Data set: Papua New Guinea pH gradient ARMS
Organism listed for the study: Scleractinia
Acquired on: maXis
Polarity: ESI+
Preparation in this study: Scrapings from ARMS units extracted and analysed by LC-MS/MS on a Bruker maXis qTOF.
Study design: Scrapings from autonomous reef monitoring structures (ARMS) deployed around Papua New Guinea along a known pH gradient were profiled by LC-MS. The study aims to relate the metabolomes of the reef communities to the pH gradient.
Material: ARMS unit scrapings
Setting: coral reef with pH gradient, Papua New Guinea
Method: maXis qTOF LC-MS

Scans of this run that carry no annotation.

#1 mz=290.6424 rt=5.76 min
{104.9969, 29}, {105.0713, 30}, {112.9899, 58}, {119.0872, 32}, {125.0010, 28}, {131.0878, 31}, {136.9346, 30}, {139.0339, 33}, {139.9271, 31}, {148.0407, 33}, {154.9420, 30}, {162.9458, 94}, {169.1290, 31}, {171.0523, 30}, {184.0724, 100}, {192.9647, 31}, {217.0768, 32}, {222.0123, 28}, {228.9813, 29}, {240.0313, 32}, {240.1017, 79}, {242.0365, 31}

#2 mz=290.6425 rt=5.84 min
{91.0523, 34}, {104.1059, 52}, {105.0864, 20}, {112.9914, 48}, {133.0980, 19}, {139.0302, 31}, {152.0408, 18}, {159.0497, 19}, {162.9444, 44}, {163.0127, 18}, {166.0612, 21}, {177.0470, 17}, {180.9565, 53}, {184.0742, 100}, {185.0780, 28}, {198.9664, 34}, {211.9746, 19}, {220.9337, 18}, {228.9776, 44}, {240.0325, 34}, {240.0980, 36}, {243.9218, 17}

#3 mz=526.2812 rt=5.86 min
{104.1069, 41}, {106.0498, 15}, {110.1063, 13}, {142.9393, 13}, {150.0709, 49}, {155.0135, 21}, {161.0232, 16}, {167.9753, 13}, {168.0796, 100}, {179.1835, 13}, {184.0733, 42}, {207.2106, 23}, {275.1610, 14}, {324.9241, 13}, {342.9056, 18}, {352.1471, 16}, {417.1991, 14}, {460.3105, 13}, {465.1992, 45}, {469.2251, 16}, {473.2598, 18}, {524.3466, 31}

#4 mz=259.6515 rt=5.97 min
{104.1072, 100}, {112.9906, 46}, {131.0016, 41}, {135.9207, 16}, {136.9302, 47}, {139.0312, 17}, {143.0300, 20}, {149.0305, 16}, {162.9445, 27}, {166.0742, 16}, {172.9517, 26}, {180.9641, 23}, {184.0747, 60}, {185.0763, 20}, {192.9572, 19}, {198.9790, 17}, {202.9853, 16}, {203.1413, 19}, {210.9713, 73}, {244.0205, 22}, {245.0266, 24}, {254.9537, 20}

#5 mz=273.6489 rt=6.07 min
{93.0731, 39}, {99.9855, 51}, {104.1066, 86}, {124.9997, 49}, {128.0000, 42}, {134.0132, 39}, {162.9447, 58}, {163.0145, 46}, {166.9896, 41}, {169.1595, 39}, {172.9575, 54}, {184.0720, 100}, {192.9525, 53}, {203.0334, 51}, {210.9625, 51}, {211.9773, 46}, {212.9999, 72}, {231.0844, 45}, {231.9110, 39}, {238.1072, 59}, {240.0928, 39}, {241.0150, 41}

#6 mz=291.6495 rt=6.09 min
{104.1065, 76}, {105.0681, 41}, {112.9893, 76}, {119.0800, 17}, {130.0205, 14}, {149.0334, 14}, {162.9469, 34}, {180.9577, 28}, {181.0230, 36}, {184.0728, 100}, {185.0713, 17}, {192.9570, 16}, {193.0493, 21}, {198.9714, 17}, {210.9635, 18}, {224.0990, 22}, {226.0143, 17}, {228.9791, 33}, {236.9849, 36}, {240.0302, 22}, {240.1013, 41}, {255.0008, 19}

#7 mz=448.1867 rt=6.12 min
{104.1096, 6}, {105.0738, 6}, {153.0654, 6}, {182.9620, 5}, {185.0731, 5}, {205.0856, 5}, {229.0072, 5}, {236.9999, 5}, {272.0158, 5}, {287.2377, 5}, {290.0463, 5}, {291.0468, 6}, {311.1753, 7}, {330.0655, 5}, {331.0872, 5}, {347.1900, 5}, {372.0917, 6}, {424.2126, 11}, {430.1665, 25}, {431.1618, 8}, {431.1898, 5}, {448.1802, 100}

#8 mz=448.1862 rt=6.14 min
{90.9768, 8}, {149.0640, 8}, {181.0239, 10}, {202.0647, 8}, {217.9941, 7}, {218.0558, 9}, {222.9882, 7}, {255.0203, 8}, {265.1393, 8}, {299.0545, 8}, {311.0529, 8}, {329.1930, 8}, {330.1759, 7}, {366.1697, 8}, {371.1026, 8}, {402.1515, 10}, {420.2947, 10}, {424.2289, 7}, {430.1728, 14}, {445.2445, 9}, {446.2655, 7}, {448.1816, 100}

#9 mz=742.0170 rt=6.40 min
{104.1055, 22}, {105.1076, 21}, {216.9262, 14}, {326.1099, 13}, {482.3556, 28}, {483.3694, 18}, {490.3242, 15}, {504.3346, 100}, {505.3539, 54}, {506.3483, 15}, {514.6941, 18}, {534.8577, 17}, {535.2259, 13}, {548.3723, 23}, {595.2813, 14}, {597.2008, 19}, {599.1770, 15}, {607.3400, 19}, {616.1706, 19}, {702.8235, 16}, {739.4095, 17}, {742.0258, 15}

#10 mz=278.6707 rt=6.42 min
{51.9187, 21}, {100.9935, 18}, {104.1067, 62}, {105.1046, 18}, {112.9910, 52}, {117.9623, 27}, {118.9305, 22}, {162.9483, 54}, {166.0856, 30}, {180.9622, 20}, {184.0737, 90}, {188.9134, 20}, {192.9577, 34}, {196.9376, 19}, {198.9687, 23}, {210.9704, 100}, {227.0962, 20}, {228.9785, 36}, {237.9814, 18}, {240.0304, 21}, {252.0353, 18}, {277.1358, 18}

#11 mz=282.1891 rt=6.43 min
{104.1066, 100}, {105.1111, 40}, {112.9954, 40}, {130.0254, 44}, {136.9357, 43}, {136.9598, 43}, {149.0349, 39}, {158.0422, 38}, {162.9447, 59}, {184.0746, 87}, {192.9586, 69}, {200.1484, 45}, {226.0144, 58}, {228.9834, 51}, {236.9800, 55}, {240.0297, 84}, {241.0114, 41}, {254.9961, 57}, {258.0428, 60}, {259.0437, 63}, {261.3228, 42}, {263.1147, 42}

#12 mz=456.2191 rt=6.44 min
{111.1111, 2}, {150.0667, 2}, {154.0619, 2}, {191.1437, 2}, {200.9402, 2}, {214.9109, 2}, {215.1823, 2}, {226.9762, 2}, {273.1347, 2}, {297.1439, 2}, {300.9054, 2}, {317.6899, 2}, {318.0845, 2}, {329.1170, 2}, {396.4761, 2}, {407.0428, 2}, {410.2088, 2}, {430.1848, 2}, {437.2071, 2}, {453.2036, 3}, {454.1825, 4}, {456.2144, 100}

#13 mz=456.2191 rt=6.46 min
{125.9413, 3}, {142.9490, 3}, {147.9992, 5}, {184.0730, 3}, {197.0856, 3}, {209.1270, 3}, {211.9801, 3}, {219.1768, 4}, {284.0495, 3}, {318.0732, 4}, {326.9868, 4}, {353.6840, 3}, {360.9066, 4}, {413.2375, 3}, {415.1938, 4}, {429.8712, 3}, {432.1995, 3}, {434.2147, 3}, {451.1931, 3}, {453.2207, 3}, {454.1974, 4}, {456.2150, 100}

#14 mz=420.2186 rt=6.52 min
{141.0473, 17}, {158.8968, 11}, {160.9303, 12}, {163.1190, 11}, {166.0833, 10}, {172.0843, 11}, {176.0622, 14}, {185.0901, 11}, {210.9908, 17}, {223.9138, 11}, {228.9840, 13}, {249.1562, 14}, {250.9406, 13}, {254.0587, 11}, {260.0348, 16}, {282.3053, 9}, {295.1377, 9}, {321.1408, 13}, {326.1999, 10}, {338.2387, 11}, {418.1969, 12}, {420.2162, 100}

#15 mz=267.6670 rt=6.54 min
{98.9827, 42}, {104.1049, 59}, {105.1077, 41}, {112.9892, 79}, {118.9242, 31}, {131.0027, 42}, {135.9233, 36}, {150.0354, 41}, {150.1305, 37}, {158.0451, 43}, {162.9459, 100}, {165.9629, 31}, {181.9627, 35}, {184.0719, 59}, {192.9601, 44}, {210.9662, 41}, {222.0269, 34}, {223.0660, 41}, {226.0167, 41}, {226.9678, 34}, {241.0063, 32}, {254.9967, 71}

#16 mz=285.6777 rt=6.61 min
{95.0865, 27}, {104.1074, 95}, {112.9904, 43}, {125.0006, 62}, {134.0271, 28}, {136.9319, 47}, {139.0312, 27}, {154.9388, 36}, {158.0425, 34}, {162.9455, 53}, {180.9564, 58}, {184.0748, 100}, {192.9551, 33}, {208.0104, 49}, {210.9727, 85}, {228.9755, 28}, {236.9822, 45}, {240.0292, 27}, {258.0565, 34}, {258.1572, 28}, {267.7643, 30}, {267.7936, 28}

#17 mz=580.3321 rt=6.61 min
{104.1069, 100}, {105.1109, 14}, {107.0869, 13}, {151.1145, 12}, {165.0946, 13}, {173.0775, 15}, {182.1262, 12}, {184.0733, 20}, {193.0471, 12}, {198.9677, 14}, {202.0931, 14}, {241.1171, 12}, {276.0271, 12}, {286.0457, 12}, {288.0315, 14}, {303.1156, 12}, {306.9425, 13}, {345.1801, 13}, {475.2564, 17}, {476.2148, 12}, {476.2586, 20}, {580.3297, 31}

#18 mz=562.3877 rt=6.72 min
{104.1071, 27}, {105.1112, 3}, {121.1019, 3}, {173.0758, 3}, {184.0751, 3}, {185.0923, 3}, {221.0812, 3}, {283.2918, 2}, {409.1775, 2}, {421.1884, 2}, {427.1643, 2}, {449.2846, 3}, {459.2844, 4}, {467.0989, 2}, {489.2924, 4}, {500.2847, 3}, {503.3095, 100}, {503.3770, 3}, {504.3130, 27}, {505.3197, 3}, {545.9782, 4}, {562.3854, 6}

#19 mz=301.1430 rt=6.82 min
{104.0829, 29}, {104.1072, 28}, {105.1067, 29}, {112.9923, 73}, {118.9202, 54}, {124.9987, 70}, {129.9960, 29}, {136.9325, 33}, {138.8811, 30}, {139.0294, 34}, {162.9451, 85}, {166.0663, 29}, {167.0644, 28}, {176.9769, 33}, {180.9588, 37}, {184.0718, 100}, {195.9308, 32}, {198.9666, 43}, {208.0063, 43}, {210.9709, 27}, {258.0551, 28}, {294.6863, 41}

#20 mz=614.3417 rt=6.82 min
{104.1073, 72}, {105.1088, 15}, {146.9780, 13}, {204.1410, 14}, {254.9506, 13}, {257.9496, 13}, {311.0917, 13}, {369.2076, 13}, {413.0641, 12}, {485.2970, 58}, {486.2982, 13}, {487.2805, 100}, {488.2864, 14}, {503.7719, 15}, {544.3762, 15}, {546.3495, 90}, {547.3465, 27}, {550.4525, 13}, {553.3278, 13}, {559.3362, 13}, {574.1033, 14}, {594.3539, 14}

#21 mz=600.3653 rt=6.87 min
{90.9767, 15}, {104.1080, 45}, {111.0292, 12}, {127.1277, 14}, {181.0799, 16}, {200.9514, 12}, {208.0260, 12}, {225.1687, 15}, {330.9137, 13}, {341.2915, 12}, {362.9281, 13}, {373.2751, 18}, {395.2101, 19}, {399.7160, 13}, {428.8441, 12}, {451.2578, 39}, {465.1610, 12}, {473.2984, 100}, {474.3047, 34}, {516.8487, 12}, {532.3711, 87}, {534.3502, 12}

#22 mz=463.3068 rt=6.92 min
{127.0374, 18}, {136.9275, 16}, {149.0960, 15}, {156.0748, 18}, {158.9697, 13}, {169.0590, 10}, {228.9330, 12}, {235.1323, 13}, {240.0372, 20}, {240.8983, 12}, {288.9211, 18}, {291.1989, 18}, {294.3214, 12}, {318.1806, 14}, {335.2225, 17}, {372.2546, 9}, {388.2268, 17}, {393.2109, 10}, {420.1979, 11}, {445.2247, 17}, {451.2710, 9}, {463.3069, 100}

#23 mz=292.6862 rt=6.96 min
{104.1069, 96}, {112.1140, 20}, {112.9892, 46}, {121.0253, 20}, {130.9987, 26}, {136.9313, 46}, {184.0728, 100}, {192.9595, 65}, {210.9703, 53}, {216.9726, 20}, {226.0192, 33}, {236.9807, 49}, {240.0261, 40}, {244.0278, 28}, {246.7396, 20}, {252.0240, 33}, {254.9974, 47}, {258.0412, 29}, {274.7416, 22}, {275.1756, 20}, {275.2471, 19}, {284.1837, 24}

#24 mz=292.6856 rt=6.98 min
{104.1069, 27}, {112.0088, 18}, {112.9912, 66}, {118.9185, 17}, {130.9963, 16}, {135.9208, 17}, {136.9328, 35}, {139.0327, 17}, {158.0417, 21}, {158.9669, 29}, {184.0734, 100}, {192.9620, 17}, {208.0146, 18}, {210.9679, 36}, {228.9800, 17}, {232.1325, 17}, {236.9812, 26}, {245.1326, 17}, {256.1675, 20}, {259.8934, 22}, {275.1670, 24}, {281.6935, 20}

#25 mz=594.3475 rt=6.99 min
{104.1072, 100}, {147.0108, 14}, {184.0769, 16}, {243.1146, 13}, {261.1224, 12}, {262.9255, 13}, {268.0120, 12}, {286.0424, 19}, {295.0452, 12}, {313.0887, 14}, {356.1403, 13}, {473.3001, 18}, {489.2695, 17}, {496.3799, 13}, {496.7835, 12}, {497.7598, 17}, {507.2696, 12}, {514.3237, 13}, {517.3477, 12}, {519.9355, 12}, {550.3592, 12}, {554.4145, 12}

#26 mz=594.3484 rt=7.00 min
{104.1062, 100}, {132.9831, 15}, {162.9514, 17}, {184.0704, 18}, {198.1068, 15}, {220.9602, 15}, {244.9891, 16}, {265.9566, 16}, {268.0202, 15}, {288.0416, 20}, {313.0603, 17}, {314.0294, 17}, {341.1579, 16}, {346.0014, 15}, {425.2666, 17}, {433.2492, 15}, {451.2520, 20}, {481.2745, 15}, {487.2701, 15}, {489.2668, 16}, {490.2655, 30}, {507.2663, 17}

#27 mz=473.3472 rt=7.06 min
{135.0084, 10}, {141.0546, 9}, {159.0902, 12}, {168.9400, 9}, {197.0778, 7}, {200.9522, 5}, {201.1243, 9}, {257.2410, 7}, {258.8907, 8}, {280.1197, 9}, {299.2895, 12}, {311.7245, 12}, {357.1745, 7}, {373.2614, 10}, {375.1787, 7}, {391.2561, 14}, {409.1670, 9}, {413.2915, 9}, {456.3161, 6}, {458.2099, 8}, {466.7094, 7}, {473.3452, 100}

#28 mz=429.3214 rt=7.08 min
{101.9481, 6}, {145.1014, 7}, {158.9646, 8}, {179.1416, 6}, {183.1163, 5}, {186.0961, 7}, {199.1030, 7}, {259.1437, 7}, {278.8853, 6}, {293.3015, 6}, {311.3055, 7}, {312.3011, 4}, {315.2835, 4}, {351.1745, 4}, {361.2860, 5}, {367.1082, 5}, {385.1627, 5}, {386.2531, 5}, {410.3433, 8}, {422.8662, 8}, {427.3347, 5}, {429.3191, 100}

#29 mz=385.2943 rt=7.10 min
{127.0294, 8}, {161.0616, 12}, {173.0752, 5}, {187.9194, 8}, {201.1665, 11}, {218.8917, 6}, {220.1330, 10}, {246.0529, 8}, {259.1242, 7}, {259.1659, 7}, {272.9085, 9}, {287.0803, 10}, {288.9920, 11}, {324.3381, 10}, {382.9041, 5}, {385.2934, 100}

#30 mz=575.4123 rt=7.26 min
{104.1051, 16}, {126.0640, 15}, {146.9805, 26}, {184.0763, 26}, {186.0628, 19}, {200.9542, 14}, {236.0049, 13}, {240.1041, 16}, {304.9161, 21}, {355.1711, 17}, {369.3361, 69}, {370.3243, 14}, {435.2184, 14}, {482.8994, 13}, {485.4173, 15}, {486.8609, 21}, {488.3164, 17}, {513.3301, 14}, {515.3075, 40}, {516.3172, 43}, {573.3548, 17}, {575.4124, 100}

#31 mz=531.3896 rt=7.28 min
{105.1066, 7}, {140.1503, 7}, {145.9965, 6}, {157.1053, 8}, {220.9305, 7}, {262.9183, 6}, {282.0974, 6}, {292.9019, 7}, {307.7691, 11}, {324.8907, 6}, {367.8662, 6}, {383.1876, 6}, {391.3217, 6}, {413.2456, 8}, {472.2857, 8}, {473.2979, 28}, {474.3029, 14}, {489.2883, 8}, {505.2599, 6}, {529.2746, 6}, {529.7967, 7}, {531.3876, 100}

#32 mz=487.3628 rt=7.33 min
{91.0529, 9}, {172.0058, 10}, {173.0750, 7}, {200.9546, 7}, {227.1234, 13}, {305.1566, 8}, {307.1100, 11}, {307.1972, 9}, {310.2078, 7}, {339.9205, 8}, {359.1398, 11}, {401.8683, 10}, {414.8984, 11}, {422.8081, 10}, {425.2177, 9}, {425.2874, 10}, {430.2759, 7}, {449.2222, 7}, {471.1776, 9}, {471.2985, 9}, {485.3157, 9}, {487.3564, 100}

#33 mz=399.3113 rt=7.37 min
{153.1273, 8}, {156.1068, 7}, {157.0182, 6}, {175.1047, 7}, {180.8928, 8}, {194.9347, 8}, {217.1048, 7}, {219.1770, 9}, {248.9392, 6}, {291.0182, 7}, {291.1582, 15}, {292.1635, 5}, {301.1059, 9}, {310.1902, 4}, {315.1591, 7}, {329.1860, 6}, {334.1513, 7}, {337.1448, 5}, {340.3608, 7}, {343.1864, 7}, {368.1605, 7}, {399.3076, 100}

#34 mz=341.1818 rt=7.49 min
{105.0010, 24}, {110.9743, 19}, {111.9824, 10}, {117.0696, 14}, {119.0860, 10}, {130.0479, 16}, {133.0265, 9}, {151.0392, 14}, {165.0216, 24}, {181.0575, 9}, {183.0311, 11}, {193.0544, 18}, {197.0519, 12}, {201.0409, 13}, {205.0539, 13}, {207.0708, 10}, {211.0632, 13}, {231.0710, 9}, {237.0805, 10}, {241.0703, 11}, {251.0977, 11}, {341.1780, 100}

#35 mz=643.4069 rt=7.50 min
{201.0389, 2}, {287.1705, 2}, {325.2021, 4}, {341.1785, 100}, {342.1824, 32}, {343.1814, 5}, {343.2198, 3}, {345.1669, 2}, {359.1889, 11}

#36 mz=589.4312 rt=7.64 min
{104.1079, 26}, {107.9682, 30}, {146.9840, 23}, {175.0363, 30}, {176.9875, 20}, {226.9508, 28}, {261.0014, 21}, {288.9206, 23}, {299.1890, 28}, {366.8748, 20}, {383.3518, 48}, {406.3530, 29}, {412.8902, 26}, {456.2556, 27}, {482.1746, 31}, {483.1365, 27}, {487.2440, 30}, {504.8266, 21}, {528.3051, 27}, {529.3242, 100}, {530.3244, 85}, {587.1322, 24}

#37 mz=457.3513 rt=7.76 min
{176.9633, 12}, {184.0721, 13}, {184.9190, 11}, {195.0262, 9}, {210.9642, 17}, {219.0294, 13}, {227.1410, 11}, {255.0215, 10}, {259.0530, 10}, {264.8864, 9}, {295.0890, 9}, {301.6928, 10}, {309.1916, 14}, {313.2079, 11}, {329.1963, 7}, {330.8558, 10}, {331.2162, 22}, {355.1937, 10}, {414.1926, 7}, {420.2698, 12}, {437.2553, 8}, {457.3476, 100}

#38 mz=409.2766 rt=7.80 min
{111.0818, 11}, {113.0030, 13}, {119.0868, 7}, {121.0998, 11}, {123.1164, 12}, {127.1099, 11}, {129.0514, 11}, {168.9758, 10}, {255.0839, 9}, {256.0192, 8}, {281.1090, 17}, {281.1658, 7}, {297.1853, 7}, {299.1234, 7}, {304.2497, 7}, {338.2528, 11}, {340.0634, 14}, {351.2146, 10}, {368.2024, 9}, {407.2080, 9}, {407.2880, 8}, {409.2722, 100}

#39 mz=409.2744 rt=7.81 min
{93.9372, 4}, {103.0136, 8}, {126.0508, 6}, {137.0553, 6}, {159.1148, 5}, {168.9447, 5}, {209.0407, 5}, {219.0679, 3}, {223.1458, 9}, {230.9845, 7}, {235.1286, 5}, {240.0890, 5}, {255.0902, 8}, {281.1790, 4}, {317.1937, 5}, {343.8317, 3}, {346.2419, 6}, {367.1935, 7}, {368.1870, 3}, {407.2679, 11}, {407.3924, 3}, {409.2729, 100}

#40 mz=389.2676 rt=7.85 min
{96.0905, 20}, {121.0845, 22}, {137.1324, 19}, {147.0831, 18}, {159.1124, 15}, {184.0678, 19}, {197.0466, 15}, {203.1015, 16}, {214.8936, 16}, {217.1371, 20}, {220.1091, 16}, {220.9320, 15}, {231.1390, 16}, {231.2207, 15}, {232.1506, 16}, {233.0764, 15}, {245.1450, 15}, {263.0954, 21}, {294.9288, 16}, {313.2112, 17}, {343.1981, 100}, {369.2802, 17}

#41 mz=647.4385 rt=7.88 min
{327.2180, 5}, {343.1948, 100}, {344.1972, 23}, {345.2001, 3}, {361.2046, 27}, {362.2100, 9}

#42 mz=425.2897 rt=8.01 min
{148.1180, 16}, {175.0653, 16}, {181.0830, 17}, {184.0732, 19}, {189.0141, 17}, {209.1474, 10}, {233.2314, 11}, {250.9309, 11}, {283.1248, 19}, {288.1938, 14}, {301.1337, 11}, {302.1395, 15}, {313.1979, 9}, {316.1244, 13}, {349.1665, 10}, {355.1118, 10}, {357.2227, 9}, {370.7771, 20}, {393.2213, 15}, {405.2145, 9}, {423.2255, 14}, {425.2856, 100}

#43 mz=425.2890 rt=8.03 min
{112.9990, 15}, {143.0708, 15}, {169.1910, 9}, {185.1308, 10}, {191.1003, 12}, {213.9557, 9}, {235.1658, 9}, {237.1201, 12}, {273.1093, 10}, {277.1398, 11}, {281.1765, 10}, {288.9381, 12}, {302.0709, 10}, {313.2090, 10}, {324.3158, 10}, {331.2227, 10}, {333.2832, 11}, {337.2113, 12}, {420.6877, 9}, {422.4447, 10}, {423.2100, 10}, {425.2847, 100}

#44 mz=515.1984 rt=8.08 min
{104.1052, 10}, {174.9440, 9}, {179.0665, 12}, {202.9370, 9}, {264.9320, 9}, {285.2349, 12}, {313.2071, 17}, {336.1514, 10}, {373.2033, 8}, {377.2079, 14}, {379.2216, 100}, {379.7284, 9}, {379.8331, 9}, {380.2233, 32}, {381.2268, 9}, {387.3166, 8}, {453.3734, 14}, {457.3910, 9}, {459.2017, 11}, {459.2699, 8}, {512.4114, 8}, {513.3377, 13}

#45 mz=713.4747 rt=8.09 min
{158.9592, 13}, {217.9471, 11}, {220.9424, 10}, {226.9540, 11}, {242.9406, 12}, {291.1947, 14}, {304.9165, 12}, {310.9300, 11}, {336.9290, 14}, {344.9212, 11}, {379.2218, 100}, {379.2706, 10}, {380.2273, 20}, {381.2268, 12}, {449.1838, 10}, {489.1822, 13}, {509.2443, 10}, {525.1439, 10}, {574.4223, 17}, {577.1682, 11}, {578.1555, 11}, {582.8334, 12}

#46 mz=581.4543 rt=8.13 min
{104.1082, 27}, {158.9656, 17}, {166.0655, 6}, {184.0732, 23}, {185.0749, 6}, {197.0833, 7}, {200.9481, 6}, {207.1465, 6}, {211.0950, 5}, {226.9498, 6}, {243.1180, 6}, {258.1069, 7}, {263.1259, 7}, {313.2122, 100}, {314.2166, 28}, {315.2187, 8}, {343.1907, 8}, {379.2137, 5}, {428.0876, 5}, {443.1987, 7}, {562.3015, 6}, {581.4509, 6}

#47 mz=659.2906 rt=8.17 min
{104.1091, 6}, {174.9386, 5}, {226.9581, 4}, {235.1253, 6}, {262.9046, 6}, {280.8952, 4}, {308.2474, 4}, {327.2242, 4}, {329.2252, 4}, {345.2425, 4}, {351.2269, 13}, {355.2988, 6}, {368.8896, 4}, {389.8780, 6}, {391.1916, 6}, {433.1866, 5}, {455.1545, 4}, {493.3331, 4}, {612.8293, 4}, {621.3870, 4}, {657.5425, 5}, {659.2850, 100}

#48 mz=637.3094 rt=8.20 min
{121.1023, 10}, {129.9894, 10}, {147.1197, 10}, {158.9683, 13}, {205.0723, 10}, {206.0567, 10}, {226.9532, 55}, {283.1138, 12}, {324.3087, 10}, {331.1938, 11}, {363.2306, 19}, {364.2300, 28}, {394.0862, 10}, {401.1991, 11}, {469.3227, 10}, {470.1096, 11}, {525.1872, 21}, {581.2411, 100}, {582.2466, 27}, {583.2303, 12}, {584.2388, 11}, {637.3098, 28}

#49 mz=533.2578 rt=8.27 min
{206.0364, 15}, {260.9566, 17}, {313.2720, 15}, {373.3493, 13}, {412.2679, 14}, {427.2559, 15}, {435.2653, 15}, {463.3124, 20}, {464.3361, 25}, {465.3297, 18}, {473.3085, 19}, {477.2842, 17}, {485.2827, 15}, {505.2510, 23}, {515.2403, 59}, {515.7512, 17}, {516.2464, 39}, {517.2487, 23}, {518.2310, 13}, {531.3380, 16}, {531.5765, 18}, {533.2547, 100}

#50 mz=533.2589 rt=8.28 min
{104.1115, 10}, {105.1089, 11}, {194.9322, 15}, {200.9520, 12}, {226.9557, 11}, {249.1625, 12}, {253.1649, 10}, {288.9175, 13}, {301.2030, 11}, {331.3166, 9}, {341.0408, 14}, {431.3465, 9}, {459.2068, 9}, {467.3196, 12}, {491.2062, 13}, {505.2628, 21}, {514.3992, 10}, {515.2417, 75}, {516.2458, 29}, {517.2463, 12}, {530.3568, 10}, {533.2557, 100}

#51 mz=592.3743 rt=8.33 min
{167.9803, 54}, {168.0083, 10}, {184.0729, 19}, {193.0856, 10}, {211.9858, 13}, {223.1456, 10}, {226.9821, 12}, {241.1940, 11}, {253.9692, 11}, {260.8885, 10}, {272.9439, 11}, {447.2621, 11}, {505.3178, 11}, {529.3477, 12}, {530.3705, 17}, {531.3205, 100}, {532.3145, 49}, {532.3747, 10}, {532.4474, 10}, {533.3288, 13}, {589.2308, 13}, {592.3737, 80}

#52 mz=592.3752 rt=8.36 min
{95.0535, 13}, {104.1032, 13}, {124.9361, 10}, {167.9811, 54}, {184.0704, 9}, {185.9925, 16}, {203.9974, 12}, {226.9523, 9}, {255.1125, 10}, {288.1294, 9}, {301.2129, 9}, {304.8019, 9}, {304.9131, 11}, {350.8939, 9}, {430.9243, 9}, {515.2174, 11}, {531.3178, 88}, {532.3211, 25}, {533.3408, 11}, {549.3434, 15}, {590.4299, 9}, {592.3707, 100}

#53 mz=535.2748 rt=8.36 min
{126.0240, 13}, {158.9618, 12}, {165.0562, 12}, {185.0627, 12}, {194.9341, 20}, {226.9523, 10}, {252.0859, 10}, {261.9152, 12}, {262.9251, 13}, {288.1125, 13}, {301.2095, 11}, {333.2061, 12}, {339.1795, 10}, {404.8017, 10}, {405.2102, 9}, {477.2489, 10}, {489.3370, 9}, {507.2682, 15}, {508.3246, 11}, {514.4155, 11}, {515.2407, 14}, {535.2697, 100}

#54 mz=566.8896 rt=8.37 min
{104.1093, 12}, {145.9937, 7}, {158.9628, 16}, {176.9946, 22}, {194.9985, 8}, {200.9601, 8}, {226.9492, 22}, {227.9548, 8}, {235.1378, 7}, {241.0738, 7}, {263.1147, 6}, {283.1213, 6}, {292.9225, 7}, {440.8797, 6}, {447.3698, 7}, {478.3321, 7}, {499.2925, 7}, {509.3330, 13}, {527.3444, 100}, {547.4354, 7}, {564.4352, 10}, {565.2867, 8}

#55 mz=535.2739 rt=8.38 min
{129.9935, 10}, {158.9591, 13}, {194.9395, 9}, {226.9547, 14}, {262.9247, 10}, {285.3288, 9}, {291.1537, 10}, {329.2433, 10}, {372.8987, 10}, {383.2771, 11}, {435.2726, 12}, {459.3805, 9}, {465.2213, 9}, {489.3277, 9}, {508.2658, 14}, {514.3951, 12}, {515.2556, 10}, {516.3604, 12}, {532.2776, 12}, {532.4016, 9}, {533.2386, 11}, {535.2719, 100}

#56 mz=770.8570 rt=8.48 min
{158.9699, 17}, {159.9701, 13}, {174.9315, 14}, {184.0732, 100}, {226.9497, 71}, {237.1111, 11}, {242.9167, 13}, {243.9383, 13}, {294.9366, 18}, {310.9242, 11}, {336.9450, 14}, {362.9256, 12}, {363.9429, 12}, {421.9054, 14}, {430.9144, 24}, {431.9180, 14}, {432.9112, 14}, {440.9022, 11}, {459.8946, 15}, {602.4371, 14}, {607.9106, 11}, {768.6074, 14}

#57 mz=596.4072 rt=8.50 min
{104.1083, 25}, {109.1067, 14}, {121.0717, 16}, {145.1061, 16}, {145.9974, 14}, {176.9938, 58}, {177.9989, 13}, {184.0736, 42}, {200.9510, 13}, {294.9671, 12}, {328.9016, 16}, {333.2905, 14}, {337.2844, 13}, {409.2353, 16}, {535.3538, 19}, {541.3770, 12}, {553.3616, 100}, {554.2936, 12}, {554.3713, 73}, {555.3804, 14}, {593.4794, 22}, {594.3484, 15}

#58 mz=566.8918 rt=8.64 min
{74.0971, 10}, {145.1010, 6}, {158.9657, 17}, {200.9489, 8}, {226.9497, 100}, {233.1128, 6}, {250.1432, 8}, {263.1340, 7}, {294.9469, 22}, {351.1773, 9}, {362.9257, 22}, {363.9246, 7}, {385.2397, 6}, {397.1781, 10}, {417.9318, 7}, {430.9106, 7}, {523.4261, 8}, {524.8021, 10}, {536.9486, 9}, {563.3768, 7}, {564.4277, 8}, {565.3097, 7}

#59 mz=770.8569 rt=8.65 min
{158.9656, 14}, {184.0721, 100}, {185.0776, 16}, {226.9509, 87}, {227.9548, 16}, {229.9724, 15}, {265.9599, 16}, {294.9492, 21}, {338.9229, 16}, {359.8829, 13}, {362.9330, 39}, {362.9778, 17}, {375.9374, 13}, {411.1852, 13}, {430.9120, 18}, {431.9233, 17}, {432.9303, 14}, {434.8911, 12}, {450.8895, 13}, {505.3138, 13}, {641.9041, 14}, {767.5694, 15}

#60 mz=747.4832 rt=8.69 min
{200.9508, 36}, {226.9523, 30}, {239.1152, 10}, {243.9650, 10}, {270.9877, 13}, {285.9273, 13}, {294.9488, 12}, {311.9376, 12}, {336.9225, 47}, {366.9008, 11}, {378.9333, 13}, {381.2924, 11}, {385.2345, 100}, {386.2367, 51}, {387.2320, 15}, {404.9117, 22}, {420.3472, 10}, {421.8951, 12}, {514.2819, 10}, {614.4905, 10}, {666.8321, 14}, {744.4085, 11}
